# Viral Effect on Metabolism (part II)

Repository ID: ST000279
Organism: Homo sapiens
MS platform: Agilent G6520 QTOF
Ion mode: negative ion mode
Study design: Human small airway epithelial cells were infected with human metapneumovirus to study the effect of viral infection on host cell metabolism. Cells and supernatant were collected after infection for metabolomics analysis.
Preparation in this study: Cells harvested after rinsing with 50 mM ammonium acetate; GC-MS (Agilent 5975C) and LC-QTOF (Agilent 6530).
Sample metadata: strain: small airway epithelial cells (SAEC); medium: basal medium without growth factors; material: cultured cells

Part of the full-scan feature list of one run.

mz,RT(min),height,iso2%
116.963,11.09,4.7e3,-
141.016,11.14,1.8e4,-
294.903,11.14,3.3e3,-
59.014,11.19,6.5e3,-
249.034,11.20,4.0e3,-
176.983,11.24,4.4e3,-
122.967,11.27,9.8e3,-
244.905,11.27,1.9e3,-
188.939,11.29,1.3e4,-
204.913,11.32,6.2e3,-
230.987,11.35,2.3e3,-
228.931,11.39,3.6e3,-
280.982,11.42,1.8e3,-
274.053,11.45,2.3e3,-
310.878,11.45,2.2e3,-
194.940,11.55,2.0e3,-
249.030,11.59,3.6e3,-
434.295,11.72,2.0e3,-
180.995,11.79,2.2e3,-
390.252,11.89,1.8e3,-
249.029,11.90,3.7e3,-
255.026,11.90,2.4e3,-
249.033,12.00,3.4e3,-
982.993,12.09,6.6e4,4
966.998,12.09,3.3e4,3
1033.987,12.09,1.9e4,-
955.972,12.09,1.4e4,30
1176.234,12.09,1.1e4,-
996.012,12.09,9.3e3,-
249.029,12.09,3.8e3,-
119.135,12.09,1.8e3,-
980.017,12.10,5.3e5,4
805.985,12.10,5.2e4,2
965.999,12.10,2.2e4,-
1040.038,12.10,1.2e4,-
880.021,12.10,1.1e4,-
253.217,12.10,3.7e3,-
284.267,12.10,3.7e3,-
1030.012,12.10,3.1e3,-
227.201,12.10,2.8e3,-
281.247,12.10,2.7e3,-
337.234,12.10,2.6e3,-
241.217,12.10,2.3e3,-
1062.019,12.10,2.1e3,-
325.019,12.10,1.9e3,-
489.282,12.50,1.8e3,-
461.287,12.57,1.8e3,-
253.020,12.64,3.4e3,-
473.284,12.79,2.2e3,-
461.291,12.92,1.8e3,-
253.022,12.94,3.0e3,-
138.942,13.00,4.7e3,-
202.054,13.04,2.0e3,-
461.287,13.10,2.2e3,-
722.039,13.14,4.2e3,-
489.283,13.14,2.2e3,-
540.052,13.15,1.6e5,5
562.034,13.15,3.2e4,5
578.008,13.15,1.6e4,-
684.081,13.15,1.3e4,8
249.029,13.15,2.9e3,-
584.015,13.15,2.1e3,-
662.100,13.17,1.2e5,7
724.071,13.17,3.9e3,-
706.056,13.17,3.5e3,-
487.281,13.17,2.7e3,-
580.011,13.20,2.0e3,-
249.027,13.34,3.3e3,-
459.310,13.45,2.8e3,-
285.046,13.65,3.1e3,-
258.921,13.75,1.8e3,-
416.268,13.77,4.0e3,-
473.282,13.92,2.1e3,-
174.059,13.94,2.0e3,-
249.023,13.95,3.1e3,-
607.383,14.05,2.6e3,-
253.021,14.09,4.3e3,-
249.024,14.20,3.1e3,-
249.027,14.35,3.1e3,-
514.299,14.37,2.2e3,-
435.290,14.47,1.8e3,-
473.285,14.47,1.8e3,-
235.181,14.59,1.8e3,-
473.283,14.75,1.8e3,-
274.053,14.79,1.9e3,-
285.049,14.90,2.7e3,-
61.989,14.94,1.9e3,-
461.287,14.97,1.9e3,-
174.956,15.02,2.2e3,-
285.046,15.12,2.9e3,-
325.019,15.14,2.3e3,-
473.282,15.15,2.3e3,-
196.994,15.19,1.8e3,-
232.924,15.20,5.7e3,-
173.958,15.29,2.7e3,-
313.052,15.34,2.5e3,-
329.030,15.35,1.6e4,-
351.012,15.37,2.8e3,-
435.285,15.44,2.9e3,-
344.006,15.44,2.9e3,-
